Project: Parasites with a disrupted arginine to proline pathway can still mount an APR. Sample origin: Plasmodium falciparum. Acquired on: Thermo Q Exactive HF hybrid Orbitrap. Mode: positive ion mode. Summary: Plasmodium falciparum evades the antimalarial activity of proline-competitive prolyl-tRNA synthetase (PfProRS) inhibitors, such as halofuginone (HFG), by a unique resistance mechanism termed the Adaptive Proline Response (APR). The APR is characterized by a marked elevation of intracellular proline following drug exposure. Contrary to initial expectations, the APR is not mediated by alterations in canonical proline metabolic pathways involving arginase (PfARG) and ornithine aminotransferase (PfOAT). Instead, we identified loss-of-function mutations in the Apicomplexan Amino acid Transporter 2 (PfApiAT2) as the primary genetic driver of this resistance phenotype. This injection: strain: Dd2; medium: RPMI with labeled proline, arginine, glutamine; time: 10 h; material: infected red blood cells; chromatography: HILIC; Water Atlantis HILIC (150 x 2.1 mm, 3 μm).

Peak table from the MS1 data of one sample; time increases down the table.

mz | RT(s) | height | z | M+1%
146.165 | 645 | 6.0e5 | - | -
172.133 | 645 | 8.1e5 | - | -
102.128 | 645 | 7.1e5 | - | -
118.086 | 645 | 1.6e6 | - | -
167.013 | 645 | 7.6e5 | - | -
144.982 | 646 | 4.7e5 | - | -
196.170 | 646 | 3.3e6 | 1 | 13
100.076 | 646 | 3.0e6 | - | -
74.096 | 646 | 2.1e6 | - | -
125.986 | 646 | 1.9e6 | - | -
102.128 | 646 | 7.3e5 | - | -
124.087 | 646 | 6.5e5 | - | -
194.115 | 646 | 4.4e5 | - | -
279.093 | 647 | 1.4e6 | - | -
146.165 | 647 | 1.1e6 | - | -
167.013 | 647 | 8.1e5 | - | -
118.065 | 647 | 6.1e5 | - | -
158.027 | 648 | 2.1e6 | - | -
118.086 | 648 | 1.7e6 | - | -
216.085 | 648 | 1.4e6 | - | -
141.000 | 648 | 7.6e5 | - | -
279.093 | 648 | 1.3e6 | - | -
176.128 | 648 | 4.4e5 | 1 | 9
197.173 | 648 | 4.4e5 | - | -
198.124 | 648 | 4.8e5 | - | -
102.128 | 649 | 7.3e5 | - | -
144.982 | 649 | 4.4e5 | - | -
118.086 | 649 | 1.6e6 | - | -
146.165 | 649 | 1.8e6 | - | -
167.013 | 649 | 8.1e5 | - | -
74.096 | 650 | 2.1e6 | - | -
118.065 | 650 | 6.2e5 | - | -
100.076 | 650 | 3.1e6 | 1 | 5
125.986 | 650 | 1.8e6 | - | -
197.173 | 651 | 4.2e5 | - | -
146.165 | 651 | 1.9e6 | - | -
102.128 | 651 | 7.1e5 | - | -
158.027 | 651 | 1.8e6 | - | -
141.000 | 651 | 6.5e5 | - | -
118.065 | 651 | 6.1e5 | - | -
196.170 | 652 | 3.3e6 | - | -
130.159 | 652 | 7.9e5 | - | -
74.096 | 652 | 1.9e6 | - | -
194.115 | 653 | 4.6e5 | - | -
100.076 | 653 | 2.9e6 | - | -
146.165 | 654 | 2.1e6 | - | -
144.982 | 654 | 4.3e5 | - | -
125.986 | 654 | 1.8e6 | - | -
118.086 | 654 | 1.6e6 | - | -
102.128 | 654 | 6.9e5 | - | -
124.087 | 654 | 6.4e5 | - | -
167.013 | 655 | 7.8e5 | - | -
100.076 | 655 | 2.8e6 | - | -
144.982 | 655 | 4.2e5 | - | -
100.075 | 655 | 3.0e6 | - | -
197.173 | 655 | 4.7e5 | 1 | 5
194.115 | 655 | 4.3e5 | - | -
118.065 | 656 | 6.2e5 | - | -
158.027 | 656 | 2.2e6 | - | -
216.085 | 656 | 1.3e6 | - | -
141.000 | 656 | 8.3e5 | - | -
100.076 | 656 | 2.7e6 | - | -
74.096 | 656 | 1.9e6 | - | -
125.986 | 656 | 1.7e6 | - | -
241.154 | 656 | 9.6e5 | - | -
74.096 | 657 | 1.9e6 | - | -
231.116 | 657 | 6.6e5 | - | -
124.087 | 657 | 6.2e5 | - | -
118.086 | 658 | 1.5e6 | - | -
194.115 | 658 | 4.6e5 | - | -
144.982 | 658 | 4.2e5 | - | -
141.000 | 658 | 7.7e5 | - | -
74.096 | 658 | 1.8e6 | - | -
187.225 | 658 | 1.4e6 | - | -
172.133 | 658 | 7.5e5 | - | -
124.087 | 658 | 5.6e5 | - | -
100.076 | 659 | 2.9e6 | - | -
141.000 | 659 | 7.2e5 | - | -
167.013 | 659 | 6.5e5 | - | -
100.076 | 660 | 2.9e6 | - | -
158.027 | 660 | 2.2e6 | - | -
74.096 | 660 | 1.8e6 | - | -
100.076 | 661 | 2.9e6 | - | -
123.594 | 661 | 1.0e6 | - | -
141.000 | 661 | 7.1e5 | - | -
146.165 | 661 | 1.8e6 | - | -
74.096 | 662 | 1.8e6 | - | -
118.065 | 662 | 5.3e5 | - | -
167.013 | 663 | 6.7e5 | - | -
205.155 | 663 | 6.2e5 | - | -
158.027 | 663 | 2.2e6 | - | -
216.085 | 663 | 1.4e6 | - | -
141.000 | 663 | 7.6e5 | - | -
118.065 | 663 | 5.9e5 | - | -
74.096 | 664 | 1.9e6 | - | -
84.960 | 664 | 6.5e5 | - | -
125.986 | 664 | 1.7e6 | - | -
205.155 | 664 | 8.0e5 | 1 | 10
124.087 | 664 | 5.9e5 | - | -
197.173 | 664 | 4.3e5 | - | -
100.076 | 664 | 3.1e6 | - | -
144.982 | 664 | 4.1e5 | - | -
158.027 | 665 | 2.2e6 | - | -
118.086 | 665 | 1.7e6 | - | -
130.159 | 665 | 8.4e5 | - | -
102.128 | 665 | 7.1e5 | - | -
125.986 | 665 | 1.8e6 | - | -
172.133 | 665 | 8.6e5 | - | -
167.013 | 665 | 7.4e5 | - | -
118.065 | 665 | 6.1e5 | - | -
124.087 | 665 | 5.9e5 | - | -
197.173 | 666 | 4.3e5 | 1 | 8
100.076 | 666 | 3.1e6 | 1 | 6
84.960 | 666 | 6.5e5 | - | -
144.982 | 666 | 4.5e5 | - | -
167.013 | 667 | 6.2e5 | - | -
194.115 | 667 | 4.8e5 | - | -
158.027 | 668 | 2.3e6 | - | -
74.096 | 668 | 1.9e6 | - | -
216.085 | 668 | 1.4e6 | - | -
141.000 | 668 | 8.0e5 | - | -
102.128 | 668 | 6.9e5 | - | -
84.960 | 668 | 6.3e5 | - | -
216.085 | 668 | 1.2e6 | - | -
197.173 | 669 | 4.1e5 | - | -
118.086 | 669 | 1.5e6 | - | -
484.276 | 670 | 9.4e5 | 1 | 25
197.173 | 670 | 4.4e5 | 1 | 9
100.076 | 670 | 2.9e6 | - | -
158.027 | 670 | 2.1e6 | - | -
141.000 | 670 | 7.1e5 | - | -
130.159 | 671 | 7.4e5 | - | -
118.065 | 671 | 5.8e5 | - | -
163.133 | 671 | 4.1e5 | - | -
74.096 | 671 | 1.7e6 | - | -
172.133 | 671 | 8.2e5 | - | -
167.013 | 671 | 7.3e5 | - | -
124.087 | 671 | 5.4e5 | - | -
100.076 | 672 | 3.1e6 | - | -
187.225 | 672 | 1.4e6 | - | -
194.115 | 672 | 4.4e5 | - | -
144.982 | 672 | 4.1e5 | - | -
118.065 | 673 | 5.7e5 | - | -
118.086 | 673 | 1.5e6 | - | -
197.173 | 673 | 4.6e5 | - | -
167.013 | 674 | 6.5e5 | - | -
124.087 | 674 | 5.6e5 | - | -
74.096 | 674 | 1.8e6 | - | -
146.165 | 674 | 1.6e6 | - | -
118.086 | 674 | 1.4e6 | - | -
102.128 | 674 | 7.0e5 | - | -
194.115 | 674 | 4.7e5 | - | -
100.076 | 674 | 3.0e6 | - | -
141.000 | 674 | 7.1e5 | - | -
118.065 | 674 | 6.0e5 | - | -
100.076 | 675 | 2.9e6 | - | -
74.096 | 675 | 1.8e6 | - | -
158.027 | 676 | 2.4e6 | - | -
74.096 | 676 | 1.8e6 | - | -
216.085 | 676 | 1.5e6 | - | -
141.000 | 676 | 8.2e5 | - | -
74.096 | 677 | 1.8e6 | - | -
197.173 | 677 | 4.6e5 | - | -
194.115 | 677 | 4.5e5 | - | -
144.982 | 677 | 4.1e5 | - | -
102.128 | 678 | 6.4e5 | - | -
129.102 | 678 | 1.2e6 | - | -
118.065 | 678 | 6.4e5 | - | -
74.096 | 678 | 1.8e6 | - | -
100.076 | 678 | 2.8e6 | - | -
118.086 | 678 | 1.4e6 | - | -
130.159 | 678 | 7.6e5 | - | -
167.013 | 678 | 6.3e5 | - | -
125.986 | 679 | 1.6e6 | - | -
146.165 | 679 | 1.5e6 | - | -
167.013 | 679 | 7.1e5 | - | -
129.102 | 679 | 1.6e6 | 1 | 7
124.087 | 679 | 5.8e5 | - | -
194.115 | 679 | 4.6e5 | - | -
144.982 | 679 | 4.2e5 | - | -
102.128 | 680 | 6.7e5 | - | -
167.013 | 680 | 6.5e5 | - | -
118.065 | 680 | 5.3e5 | - | -
197.173 | 680 | 4.1e5 | - | -
102.128 | 680 | 6.9e5 | - | -
158.027 | 681 | 2.2e6 | - | -
118.086 | 681 | 1.4e6 | - | -
216.085 | 681 | 1.4e6 | - | -
141.000 | 681 | 7.9e5 | - | -
182.985 | 681 | 4.4e5 | 1 | 7
141.958 | 681 | 6.8e5 | - | -
124.087 | 681 | 5.4e5 | - | -
118.065 | 681 | 5.9e5 | - | -
100.076 | 682 | 3.1e6 | - | -
125.986 | 682 | 1.6e6 | - | -
167.013 | 682 | 7.1e5 | - | -
194.115 | 682 | 5.0e5 | - | -
197.173 | 682 | 4.2e5 | - | -
118.065 | 682 | 5.4e5 | - | -
102.128 | 683 | 6.2e5 | - | -
